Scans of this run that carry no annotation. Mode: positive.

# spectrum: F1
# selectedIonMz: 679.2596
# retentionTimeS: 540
peak_mz|Intensity
365.140|100.0
337.109|54.4
366.146|25.4
338.112|11.3
117.092|6.2
175.135|5.1
108.087|4.9
157.125|2.9
367.146|2.8
99.081|2.3
87.045|2.0
233.179|1.9
677.468|1.8
115.077|1.7
339.116|1.3
677.394|1.2
137.108|1.0

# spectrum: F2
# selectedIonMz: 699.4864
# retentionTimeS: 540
peak_mz|Intensity
699.486|100.0
184.076|65.2
117.092|4.5
175.134|2.9
389.254|2.9
505.340|2.6
447.295|2.4
621.422|2.1
331.211|2.1
157.103|1.6
233.178|1.5
563.379|1.4
185.081|1.3
157.125|1.3
679.464|1.2
313.202|1.1
215.145|1.1
697.474|1.1

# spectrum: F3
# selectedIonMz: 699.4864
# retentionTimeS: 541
peak_mz|Intensity
699.486|100.0
184.075|33.1
447.297|3.4
117.093|2.8
505.339|2.4
389.254|2.1
175.136|2.0
679.468|2.0
563.384|1.8
621.426|1.6
233.178|1.6
186.126|1.3
313.206|1.2
157.107|1.2
157.123|1.0
448.292|1.0
331.216|0.9
125.000|0.8

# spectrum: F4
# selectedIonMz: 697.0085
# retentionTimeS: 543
peak_mz|Intensity
117.092|100.0
447.299|94.3
175.135|89.7
389.256|79.9
505.342|78.2
563.387|53.8
233.178|52.8
621.424|48.7
186.127|48.5
157.106|47.7
313.204|45.1
679.470|41.1
331.213|38.8
157.123|34.7
99.083|25.6
693.463|25.5
695.475|25.0
506.340|23.5

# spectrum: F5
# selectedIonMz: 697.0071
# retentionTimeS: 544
peak_mz|Intensity
175.136|100.0
117.092|97.9
447.296|91.4
505.341|90.9
563.379|71.6
389.255|70.2
186.126|52.1
621.425|46.6
313.202|43.9
679.465|42.2
233.177|40.4
115.077|39.9
331.213|34.7
99.082|33.0
157.107|32.7
693.470|31.1
157.123|27.0
695.462|25.7

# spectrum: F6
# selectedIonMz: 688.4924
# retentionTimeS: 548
peak_mz|Intensity
115.076|100.0
387.240|41.4
117.093|31.1
445.280|28.1
175.134|27.5
389.258|22.5
503.327|20.7
621.427|20.6
447.297|19.9
563.381|18.7
619.410|18.2
679.472|18.0
685.476|17.7
173.120|17.4
185.117|17.0
561.369|16.6
233.180|16.3
99.081|15.9

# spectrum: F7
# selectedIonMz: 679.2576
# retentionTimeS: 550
peak_mz|Intensity
365.140|100.0
337.109|52.0
366.143|23.0
338.113|9.7
677.453|5.1
117.092|2.5
367.144|2.4
115.076|1.8
87.046|1.5
157.125|1.2
676.451|1.1
184.078|1.0
175.136|1.0

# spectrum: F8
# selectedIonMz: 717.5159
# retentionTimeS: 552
peak_mz|Intensity
117.092|100.0
184.075|96.1
175.135|87.1
447.297|75.8
389.254|66.9
505.336|53.5
563.383|51.9
575.512|48.7
679.468|42.4
233.177|40.8
621.429|40.8
157.105|38.8
157.124|36.0
331.213|34.3
577.520|31.4
115.077|28.1
99.081|27.4
313.201|25.5

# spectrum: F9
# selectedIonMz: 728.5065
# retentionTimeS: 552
peak_mz|Intensity
728.507|100.0
725.502|6.5
184.076|6.4
725.841|6.0
362.281|4.7
726.175|4.4
724.974|3.9
361.280|3.9
389.255|3.6
447.297|3.6
175.136|3.4
117.093|3.1
726.513|2.8
505.341|2.8
563.378|2.1
621.424|2.0
679.467|1.8
157.105|1.8

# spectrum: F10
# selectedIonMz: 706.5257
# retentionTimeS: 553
peak_mz|Intensity
184.075|100.0
365.140|44.4
117.092|13.0
175.136|11.1
108.087|9.5
157.125|7.9
185.080|7.9
366.145|7.8
702.966|7.1
115.076|5.5
703.465|5.4
87.045|5.3
233.177|4.6
99.082|4.1
703.536|3.5
137.108|3.5
651.345|3.3
703.965|2.3

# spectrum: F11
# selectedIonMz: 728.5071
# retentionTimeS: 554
peak_mz|Intensity
728.507|100.0
725.842|5.4
725.504|5.0
184.075|4.6
447.296|3.6
505.341|3.5
117.093|3.5
389.255|3.4
563.382|3.4
726.170|3.3
361.278|2.8
362.283|2.7
175.135|2.6
726.507|2.4
621.422|2.2
157.106|2.1
724.975|1.8
679.469|1.7

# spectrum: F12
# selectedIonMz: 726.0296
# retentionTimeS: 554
peak_mz|Intensity
361.278|100.0
362.281|25.6
724.474|24.4
389.256|24.3
364.265|22.8
447.298|22.7
175.136|22.5
563.382|21.1
117.092|20.9
505.339|20.1
621.425|16.0
186.126|14.0
233.177|13.6
279.272|13.2
723.401|13.2
157.105|12.9
679.471|12.4
184.076|10.9

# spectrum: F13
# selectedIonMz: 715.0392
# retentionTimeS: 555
peak_mz|Intensity
117.092|100.0
447.298|94.9
175.134|77.9
505.340|69.3
389.254|67.8
563.382|66.8
621.424|53.4
233.177|46.3
184.076|44.5
115.076|35.9
679.472|33.3
313.203|30.4
331.213|29.0
157.123|28.2
99.081|25.0
575.508|25.0
157.106|23.8
186.125|21.8

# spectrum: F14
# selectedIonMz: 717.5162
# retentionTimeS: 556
peak_mz|Intensity
117.092|100.0
447.298|95.0
175.135|92.2
505.340|79.7
563.381|72.7
389.255|71.9
621.423|57.6
184.075|52.8
679.467|42.9
115.076|41.1
157.123|39.4
233.178|37.6
157.106|37.1
331.214|33.3
448.301|27.5
313.203|26.3
186.127|24.4
99.081|23.2

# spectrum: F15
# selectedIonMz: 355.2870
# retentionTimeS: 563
peak_mz|Intensity
355.287|100.0
184.076|21.7
353.230|5.5
125.004|5.4

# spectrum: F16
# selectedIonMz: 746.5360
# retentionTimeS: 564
peak_mz|Intensity
184.075|100.0
117.092|40.9
447.298|36.8
175.135|30.4
505.340|28.3
389.255|25.8
563.383|24.4
233.177|23.2
603.539|22.5
621.424|19.3
361.279|15.3
679.465|15.3
737.509|13.3
157.124|12.6
115.076|10.7
157.105|10.5
99.080|10.1
331.215|10.0

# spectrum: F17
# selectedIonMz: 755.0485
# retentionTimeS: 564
peak_mz|Intensity
184.074|100.0
117.092|46.9
447.297|40.6
505.341|39.4
389.253|37.1
563.380|35.0
361.277|34.2
175.135|31.3
186.126|29.7
621.423|25.3
157.105|21.5
679.466|21.0
233.176|16.9
331.211|16.0
737.508|15.6
362.281|13.7
157.122|13.6
99.082|13.1

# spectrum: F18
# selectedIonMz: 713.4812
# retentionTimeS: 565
peak_mz|Intensity
713.482|100.0
175.135|8.1
184.073|7.2
87.044|7.0
117.092|6.6
447.297|5.4
505.335|5.4
115.075|5.0
621.421|5.0
137.108|4.6
108.088|4.5
679.472|3.8
563.382|3.7
99.081|3.6
157.123|3.5
157.106|3.4
711.534|3.3
389.255|3.2

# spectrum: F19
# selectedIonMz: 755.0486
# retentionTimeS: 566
peak_mz|Intensity
184.076|100.0
447.296|91.9
505.339|88.1
563.382|85.3
175.134|83.8
117.091|78.5
389.254|73.6
621.425|64.9
186.126|54.8
679.466|54.3
737.513|45.9
157.106|43.0
157.123|37.1
233.178|37.0
361.276|32.9
215.148|29.1
331.211|28.9
313.202|26.7

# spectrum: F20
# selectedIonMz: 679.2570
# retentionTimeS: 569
peak_mz|Intensity
365.140|100.0
337.108|46.5
366.142|21.1
338.112|10.7
677.467|3.9
367.145|3.0
311.263|1.1
184.073|1.1
339.112|1.0

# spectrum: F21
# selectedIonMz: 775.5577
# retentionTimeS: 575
peak_mz|Intensity
184.075|100.0
117.092|79.1
447.296|66.3
505.339|62.9
389.254|53.4
175.135|51.8
563.379|48.1
621.426|42.7
233.177|40.9
115.077|34.1
186.126|31.1
679.466|29.7
737.510|26.5
157.122|25.8
313.201|24.6
157.107|23.0
99.081|21.3
448.300|21.3

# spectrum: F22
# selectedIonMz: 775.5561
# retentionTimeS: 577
peak_mz|Intensity
117.092|100.0
175.134|85.5
447.296|81.2
563.381|79.7
184.076|75.6
505.339|67.6
389.254|64.6
621.424|62.1
233.177|50.5
679.465|50.1
737.508|37.1
157.122|33.9
313.202|33.7
157.107|33.3
186.125|33.0
115.077|31.4
99.080|28.9
331.214|26.1

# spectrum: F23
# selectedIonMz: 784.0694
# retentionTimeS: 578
peak_mz|Intensity
184.075|100.0
117.092|64.5
505.339|53.6
447.297|52.0
563.381|51.8
389.255|44.4
175.134|43.8
621.423|41.7
679.466|33.3
737.506|25.4
186.126|24.1
157.124|23.7
233.177|23.6
115.075|20.9
157.106|20.6
331.213|17.6
738.511|16.7
313.203|16.1

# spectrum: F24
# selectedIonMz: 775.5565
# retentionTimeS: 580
peak_mz|Intensity
117.092|100.0
447.296|93.3
505.340|82.1
175.135|80.6
389.254|79.8
563.380|70.7
621.425|68.1
115.076|56.7
679.465|55.6
157.123|47.2
737.509|42.3
233.177|42.2
184.075|31.1
186.126|30.1
313.203|27.7
331.213|27.4
564.385|26.8
99.081|25.5

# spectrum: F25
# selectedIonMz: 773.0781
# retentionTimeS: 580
peak_mz|Intensity
117.092|100.0
447.295|95.0
505.339|76.7
389.255|75.0
175.135|73.2
563.381|72.2
184.075|65.1
115.076|62.2
621.424|61.4
679.464|59.9
233.177|49.1
737.510|43.4
157.123|39.3
157.106|31.6
186.126|30.0
313.202|29.0
771.523|27.0
99.081|26.9

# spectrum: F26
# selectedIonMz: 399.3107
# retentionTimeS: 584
peak_mz|Intensity
399.312|100.0
396.456|10.9
397.464|6.2
184.072|5.5
115.966|3.8
116.972|3.0

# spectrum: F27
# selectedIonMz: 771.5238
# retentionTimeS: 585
peak_mz|Intensity
771.525|100.0
184.075|22.8
115.075|9.3
117.091|8.4
87.045|7.8
175.134|7.7
447.295|6.5
157.124|6.2
563.381|5.9
389.254|5.8
621.421|5.7
505.334|5.5
99.081|4.6
387.239|4.6
679.464|4.6
81.030|3.8
445.279|3.7
157.106|3.6

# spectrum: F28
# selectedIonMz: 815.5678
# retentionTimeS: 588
peak_mz|Intensity
815.568|100.0
505.338|5.7
447.296|5.1
563.382|4.8
621.423|4.6
679.465|4.6
117.091|4.4
175.135|4.0
389.253|3.4
186.125|3.3
737.507|3.2
795.550|2.6
215.149|2.4
157.105|2.4
157.123|2.2
233.178|1.9
680.470|1.7
564.383|1.7

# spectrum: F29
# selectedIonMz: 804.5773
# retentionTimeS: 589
peak_mz|Intensity
117.092|100.0
447.295|90.1
175.134|82.3
389.254|75.2
563.380|67.5
505.338|67.0
621.421|58.1
233.176|52.1
679.467|51.6
802.896|43.3
186.125|43.0
737.504|41.7
157.124|41.6
115.076|34.6
99.081|32.0
795.547|29.3
157.105|28.4
331.212|25.3

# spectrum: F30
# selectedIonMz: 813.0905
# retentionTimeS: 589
peak_mz|Intensity
117.092|100.0
447.296|99.5
563.381|98.1
505.340|97.9
175.135|92.4
389.254|74.7
679.466|65.7
186.126|63.5
621.422|62.7
233.178|54.0
737.508|51.7
157.105|42.3
157.124|42.0
795.551|41.9
99.082|34.5
331.217|32.9
215.148|32.4
506.341|31.2

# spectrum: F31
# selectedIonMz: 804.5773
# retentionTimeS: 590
peak_mz|Intensity
117.092|100.0
447.296|71.5
505.340|68.4
175.135|64.2
389.254|60.0
563.380|60.0
621.421|51.3
679.465|47.4
233.177|46.2
737.510|39.5
186.126|38.7
157.124|38.2
115.076|32.5
157.105|32.1
99.081|28.0
802.896|26.6
795.551|24.0
564.386|21.2

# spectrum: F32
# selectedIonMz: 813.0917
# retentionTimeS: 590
peak_mz|Intensity
447.295|100.0
175.135|99.3
563.381|98.3
505.339|94.4
389.253|82.1
621.423|77.8
117.092|73.4
679.467|72.3
186.125|66.3
233.177|60.5
737.505|53.3
795.552|43.9
157.123|43.0
215.148|37.5
157.105|37.4
564.382|35.2
738.506|33.4
448.302|32.3

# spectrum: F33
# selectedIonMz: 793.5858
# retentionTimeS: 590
peak_mz|Intensity
117.092|100.0
175.134|97.2
108.087|86.1
115.076|60.4
157.123|49.8
233.176|48.0
87.044|35.0
137.108|31.6
99.081|24.4
166.129|19.1
204.155|11.5
101.096|10.9
184.076|10.3
367.271|9.4
467.312|9.1
309.230|8.7
118.095|8.6
425.314|8.4

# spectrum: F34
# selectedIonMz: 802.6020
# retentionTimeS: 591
peak_mz|Intensity
447.296|100.0
175.134|97.4
117.092|95.3
505.339|90.5
563.380|83.6
621.423|77.3
389.254|75.9
679.465|59.6
233.176|51.2
115.076|50.8
737.509|48.2
157.123|43.3
186.126|39.9
795.549|33.8
99.081|32.7
157.106|32.6
331.213|30.3
313.201|27.6

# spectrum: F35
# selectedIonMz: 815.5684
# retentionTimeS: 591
peak_mz|Intensity
815.568|100.0
447.296|5.3
505.337|4.7
621.422|4.6
563.381|4.3
389.254|4.0
679.466|3.9
117.092|3.5
175.135|3.2
737.507|3.2
186.125|3.0
157.105|2.5
795.549|2.1
233.177|2.0
157.123|1.8
622.425|1.5
331.212|1.4
99.080|1.4

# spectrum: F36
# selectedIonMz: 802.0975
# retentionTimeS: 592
peak_mz|Intensity
117.092|100.0
447.296|99.6
505.338|94.1
175.134|81.0
389.254|78.1
621.423|71.9
563.380|65.3
679.463|62.9
737.504|54.9
233.176|49.3
800.546|48.9
115.076|46.3
157.123|38.4
186.125|35.7
157.105|34.3
795.547|34.0
622.422|27.3
99.081|26.4

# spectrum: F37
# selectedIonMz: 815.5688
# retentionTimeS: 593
peak_mz|Intensity
815.568|100.0
505.339|5.5
563.381|5.2
447.296|5.1
621.424|4.7
389.254|4.6
679.465|3.8
737.507|3.5
117.092|3.4
175.135|3.2
186.125|2.5
233.178|2.3
157.105|2.3
795.550|2.2
680.473|1.7
99.081|1.7
622.426|1.5
506.342|1.5

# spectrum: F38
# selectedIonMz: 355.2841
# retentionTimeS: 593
peak_mz|Intensity
355.285|100.0
184.076|9.1
181.051|4.7
353.263|4.6

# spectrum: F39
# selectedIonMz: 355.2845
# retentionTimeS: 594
peak_mz|Intensity
355.285|100.0
184.077|4.2

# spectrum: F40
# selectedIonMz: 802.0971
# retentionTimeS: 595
peak_mz|Intensity
800.544|100.0
447.295|50.0
175.134|45.8
505.337|40.6
389.254|39.8
117.092|39.4
621.423|32.9
563.380|31.9
679.465|29.3
115.076|28.1
737.507|27.3
233.176|22.9
157.124|22.5
795.550|17.7
186.125|16.0
99.081|12.8
157.106|11.8
680.469|11.2

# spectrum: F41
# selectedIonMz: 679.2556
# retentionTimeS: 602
peak_mz|Intensity
365.138|100.0
337.108|60.2
366.141|23.6
338.111|7.3
367.144|3.3
339.114|1.4
677.492|1.3

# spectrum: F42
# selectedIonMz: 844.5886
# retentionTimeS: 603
peak_mz|Intensity
844.589|100.0
505.337|7.1
447.295|6.6
679.464|6.3
563.379|5.9
621.421|5.3
175.135|5.2
117.091|4.8
389.254|4.6
737.505|4.4
186.126|4.0
795.542|3.9
157.105|3.6
157.121|2.8
233.177|2.7
215.148|2.5
622.430|2.5
99.080|2.3

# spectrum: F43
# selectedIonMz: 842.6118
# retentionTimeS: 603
peak_mz|Intensity
505.337|100.0
447.296|94.9
117.091|93.1
679.466|88.0
563.380|83.9
621.419|81.9
389.253|75.8
175.135|75.7
737.504|59.3
186.126|55.1
795.551|47.1
157.125|45.3
233.176|39.4
331.213|35.5
99.082|34.4
115.076|34.2
157.106|32.8
738.515|30.5

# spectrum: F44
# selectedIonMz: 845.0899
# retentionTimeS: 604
peak_mz|Intensity
845.090|100.0
843.581|13.4
563.382|6.7
447.298|6.6
505.338|6.4
679.466|5.9
621.422|5.4
117.092|5.2
737.506|4.9
389.255|4.4
175.133|3.7
186.127|3.6
157.105|3.3
795.553|3.2
680.469|2.6
157.122|2.6
738.507|2.6
564.384|2.5

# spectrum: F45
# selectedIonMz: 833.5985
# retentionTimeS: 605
peak_mz|Intensity
117.091|100.0
447.295|78.8
175.134|76.3
505.339|62.1
389.253|61.3
621.421|60.7
563.380|56.9
679.464|56.4
737.510|54.1
233.177|53.7
830.065|50.6
115.076|47.8
157.123|43.2
186.125|41.8
99.081|38.6
795.552|37.9
157.106|34.1
830.571|27.5

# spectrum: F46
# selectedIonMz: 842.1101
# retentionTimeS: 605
peak_mz|Intensity
117.092|100.0
447.294|95.7
505.339|91.1
563.380|87.9
621.423|87.6
679.464|77.9
175.134|71.6
389.255|62.1
737.506|55.4
157.105|54.9
233.177|54.0
186.126|50.3
795.547|49.5
157.123|47.0
115.077|41.3
564.381|35.1
796.551|35.0
215.148|34.4

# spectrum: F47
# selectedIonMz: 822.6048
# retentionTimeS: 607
peak_mz|Intensity
117.091|100.0
175.135|83.4
108.087|83.3
115.076|59.4
157.124|46.0
87.044|42.8
233.176|38.7
137.108|31.9
99.081|29.9
176.139|14.3
166.129|13.9
367.272|13.0
173.120|9.9
425.316|9.6
291.221|8.1
309.226|7.7
231.164|7.6
261.170|7.5

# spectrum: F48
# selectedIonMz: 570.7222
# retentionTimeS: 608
peak_mz|Intensity
570.723|100.0
249.061|13.7
365.150|11.3
174.073|10.5
247.050|10.0
203.097|9.5
307.105|9.5
563.377|9.2
251.060|8.0
309.106|8.0
209.034|8.0
447.297|7.1
481.230|6.2
232.116|5.9
423.188|5.7
163.063|5.7
505.332|5.3
175.071|5.2

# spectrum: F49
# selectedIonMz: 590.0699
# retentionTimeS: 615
peak_mz|Intensity
590.070|100.0
203.094|8.7
174.074|8.6
232.117|6.3
249.064|5.6
447.295|5.5
261.138|4.9
175.073|4.7
563.378|4.5
365.146|4.2
389.251|4.0
505.337|3.9
307.106|3.8
539.275|3.2
251.063|3.2
481.238|3.0
117.091|2.9
331.215|2.9

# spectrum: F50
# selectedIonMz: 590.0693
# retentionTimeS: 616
peak_mz|Intensity
590.070|100.0
174.074|11.3
249.065|7.7
447.296|7.2
203.096|7.0
232.117|7.0
505.339|5.4
389.253|5.3
247.048|4.6
539.277|4.4
204.093|4.3
117.092|3.8
175.072|3.6
261.138|3.4
563.385|3.4
209.033|3.3
307.109|3.0
481.237|2.9

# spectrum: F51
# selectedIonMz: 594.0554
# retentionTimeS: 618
peak_mz|Intensity
590.738|100.0
591.075|75.8
590.406|47.1
174.073|41.2
249.065|34.0
505.340|26.2
591.408|24.8
203.095|22.9
563.382|22.6
247.049|20.8
365.147|20.1
307.107|17.6
209.033|17.3
389.252|17.2
251.062|16.7
447.295|15.4
232.116|14.8
539.280|14.3

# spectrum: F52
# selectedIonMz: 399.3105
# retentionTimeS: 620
peak_mz|Intensity
399.311|100.0
396.424|57.2
397.426|29.5
172.170|6.9
117.959|5.0
200.205|4.9
144.140|3.3
116.971|2.7
397.343|2.7
115.966|2.7
135.118|2.6

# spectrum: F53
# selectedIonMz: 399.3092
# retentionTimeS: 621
peak_mz|Intensity
399.310|100.0
396.422|63.2
397.428|25.6
144.139|11.6
172.171|4.0
397.288|3.8
133.975|2.9
200.203|2.8
116.971|2.4
338.987|2.4

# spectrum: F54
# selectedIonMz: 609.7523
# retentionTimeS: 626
peak_mz|Intensity
609.752|100.0
447.296|8.3
505.337|7.1
389.252|6.1
175.136|5.0
232.115|4.9
175.073|4.3
174.072|4.3
563.382|4.3
249.063|4.0
438.294|3.8
409.271|3.7
496.334|3.6
117.092|3.6
331.210|3.6
203.092|3.5
204.093|3.3
247.047|3.1

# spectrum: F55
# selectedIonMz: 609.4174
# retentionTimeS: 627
peak_mz|Intensity
609.417|100.0
447.295|8.9
203.093|7.9
174.074|7.8
505.337|7.5
249.063|6.9
389.255|6.1
232.117|5.5
563.379|5.4
467.310|4.7
539.278|4.5
307.107|4.5
117.091|4.4
247.051|4.0
175.134|3.7
365.150|3.6
175.071|3.6
438.292|3.6

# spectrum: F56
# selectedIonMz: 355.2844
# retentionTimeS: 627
peak_mz|Intensity
355.283|100.0
353.268|5.7

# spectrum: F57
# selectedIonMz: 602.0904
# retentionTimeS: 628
peak_mz|Intensity
447.296|100.0
438.289|76.2
505.338|70.1
389.253|65.7
117.092|62.5
409.272|61.8
380.249|47.9
175.134|46.0
563.380|43.8
351.230|42.8
115.076|37.6
438.793|34.4
467.815|33.6
467.312|32.9
157.104|31.1
174.074|30.6
233.176|29.7
525.357|28.8

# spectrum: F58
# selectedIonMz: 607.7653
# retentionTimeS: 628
peak_mz|Intensity
203.095|100.0
389.253|99.6
174.073|95.3
232.115|87.9
563.383|82.9
447.296|82.2
505.338|70.8
438.291|65.3
117.092|56.4
261.137|55.7
467.314|52.3
155.081|48.4
380.247|39.7
204.092|39.3
249.065|39.1
409.269|36.4
175.070|36.2
99.081|30.1

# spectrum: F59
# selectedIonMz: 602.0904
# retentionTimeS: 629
peak_mz|Intensity
447.295|100.0
389.254|69.3
505.337|58.9
438.291|55.8
117.092|44.2
409.266|38.4
175.134|37.7
467.314|35.2
380.248|34.5
563.378|33.6
496.333|32.9
351.228|29.8
115.076|27.9
331.210|24.4
313.200|24.3
203.094|23.9
525.356|23.6
429.284|23.5

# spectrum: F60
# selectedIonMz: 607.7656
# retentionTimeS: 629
peak_mz|Intensity
174.072|100.0
203.094|86.8
447.293|83.9
389.253|83.5
232.116|82.8
505.336|75.6
563.382|64.7
117.092|50.5
467.313|49.8
249.064|49.2
409.271|44.9
175.071|44.3
438.290|40.0
204.094|39.1
261.137|30.7
157.105|30.2
496.332|28.6
448.300|28.4

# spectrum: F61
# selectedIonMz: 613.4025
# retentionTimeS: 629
peak_mz|Intensity
610.086|100.0
610.420|53.3
609.750|43.7
610.750|17.6
174.074|17.1
232.116|15.5
247.049|14.7
249.064|13.8
563.380|13.5
209.032|12.4
203.095|11.2
505.336|10.3
261.136|10.1
307.105|9.7
365.147|9.3
539.272|8.2
597.317|8.0
423.192|7.8

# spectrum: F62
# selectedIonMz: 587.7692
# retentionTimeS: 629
peak_mz|Intensity
117.092|100.0
558.022|45.6
87.045|37.4
175.134|35.3
157.124|28.9
586.049|24.5
115.076|24.1
99.081|22.7
108.086|20.0
233.179|18.1
455.990|11.6
79.063|8.1
367.267|7.1
475.995|7.0
413.975|6.4
81.069|5.8
137.108|5.6
333.209|5.6

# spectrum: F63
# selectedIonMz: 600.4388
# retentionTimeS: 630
peak_mz|Intensity
447.296|100.0
389.254|72.3
380.250|61.1
505.338|60.1
117.091|59.1
409.271|57.2
438.296|52.8
563.379|47.6
467.311|45.6
313.201|45.5
186.126|44.3
175.134|40.6
496.334|37.3
438.794|30.8
331.212|28.6
371.242|26.5
409.769|26.2
351.230|24.6

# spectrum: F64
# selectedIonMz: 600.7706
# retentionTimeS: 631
peak_mz|Intensity
447.294|100.0
389.252|72.7
117.091|65.2
380.250|54.0
505.335|53.9
438.293|52.8
409.270|52.5
467.313|50.3
563.381|47.4
175.136|45.5
233.176|33.2
313.201|31.2
496.338|30.1
331.214|29.5
157.105|28.9
409.772|27.8
351.227|26.8
342.226|26.3

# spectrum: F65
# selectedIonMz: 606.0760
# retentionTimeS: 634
peak_mz|Intensity
389.254|100.0
447.294|95.8
505.336|87.1
174.074|84.6
232.116|78.4
563.379|68.9
203.093|67.8
467.313|65.9
409.269|63.2
438.793|61.8
438.290|59.0
117.091|56.4
409.770|54.9
496.834|53.2
175.133|50.8
496.334|49.2
331.208|45.0
380.245|44.4

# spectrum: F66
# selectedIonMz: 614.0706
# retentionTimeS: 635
peak_mz|Intensity
174.072|100.0
563.378|57.0
249.066|51.6
232.116|47.8
203.094|45.0
247.050|44.5
505.334|39.9
175.132|37.9
365.145|37.3
307.106|36.4
209.032|35.9
117.092|33.6
610.752|32.7
108.086|32.3
175.074|32.1
610.419|31.8
423.191|30.5
447.297|29.9

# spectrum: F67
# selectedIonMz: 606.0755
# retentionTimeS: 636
peak_mz|Intensity
232.117|100.0
117.092|75.7
505.332|74.6
389.253|66.8
447.295|62.7
563.376|45.6
155.079|45.2
174.073|41.9
438.789|40.6
203.094|37.7
175.134|36.7
409.266|35.9
467.314|34.6
249.066|34.2
438.295|33.6
251.062|33.2
108.087|29.9
175.071|29.3

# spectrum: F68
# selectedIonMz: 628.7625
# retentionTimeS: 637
peak_mz|Intensity
628.766|100.0
174.072|15.8
447.293|13.6
203.097|11.0
621.424|10.5
232.116|9.7
389.245|8.3
505.339|8.1
622.426|8.0
409.266|7.8
317.178|6.8
249.065|6.7
563.383|6.7
261.136|6.6
233.177|5.7
467.312|5.5
539.274|5.3
313.203|5.2

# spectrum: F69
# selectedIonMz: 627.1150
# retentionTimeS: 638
peak_mz|Intensity
624.038|100.0
625.039|12.7
623.035|8.8
505.339|7.9
447.293|7.6
542.013|6.8
174.073|6.8
232.116|6.5
621.422|6.2
175.134|5.7
496.337|5.3
203.093|5.1
467.313|4.2
317.177|4.2
438.792|4.1
380.250|4.1
261.138|4.1
409.270|3.5

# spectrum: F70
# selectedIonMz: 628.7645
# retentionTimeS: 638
peak_mz|Intensity
628.764|100.0
447.296|10.5
174.073|8.5
389.251|8.4
621.422|8.2
232.116|6.4
563.380|6.2
505.333|6.0
380.247|5.7
409.268|5.2
117.092|5.0
438.288|4.9
155.080|4.7
249.063|4.6
233.114|4.3
204.093|4.1
203.094|4.1
247.048|3.9

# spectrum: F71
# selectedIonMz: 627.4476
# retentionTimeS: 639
peak_mz|Intensity
624.038|100.0
625.041|17.3
447.296|16.5
621.423|15.7
389.252|14.6
563.379|14.1
174.073|11.7
505.337|10.9
232.114|10.6
117.092|10.3
467.309|9.9
380.246|9.8
175.133|9.7
542.014|9.1
409.268|8.6
155.081|8.4
331.209|7.7
496.332|7.6

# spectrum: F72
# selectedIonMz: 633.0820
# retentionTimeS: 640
peak_mz|Intensity
629.769|100.0
629.432|92.8
630.103|44.5
174.073|33.2
249.063|32.6
563.381|32.3
621.419|31.9
203.095|27.1
307.107|24.6
365.146|24.3
209.032|23.6
481.233|23.1
232.115|22.7
539.274|22.5
423.191|20.3
175.071|17.6
204.091|16.3
305.092|16.1

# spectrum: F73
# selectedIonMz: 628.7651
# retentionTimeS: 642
peak_mz|Intensity
628.764|100.0
621.425|9.4
447.295|9.2
563.382|8.8
505.337|7.6
389.253|7.0
174.073|6.5
203.094|5.9
409.271|5.5
117.092|5.5
438.293|5.3
232.116|5.1
249.065|4.8
175.134|4.5
467.310|4.3
380.251|4.1
155.080|3.6
307.108|3.6

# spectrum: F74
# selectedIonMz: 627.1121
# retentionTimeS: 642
peak_mz|Intensity
624.036|100.0
447.295|30.0
505.339|24.7
563.380|24.1
438.291|21.8
174.072|19.8
389.255|18.9
621.422|18.3
409.268|18.0
467.312|17.4
203.094|14.5
117.092|14.5
232.117|14.4
496.333|10.4
625.036|9.8
380.249|9.3
313.201|8.7
115.076|8.6

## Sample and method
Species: Homo sapiens
Mass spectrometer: maXis
Preparation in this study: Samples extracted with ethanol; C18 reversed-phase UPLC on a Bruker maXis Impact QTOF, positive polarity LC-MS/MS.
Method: C18 RP-UPLC maXis Impact positive mode
Clinical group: healthy late preterm infant
Material: oral cavity swab
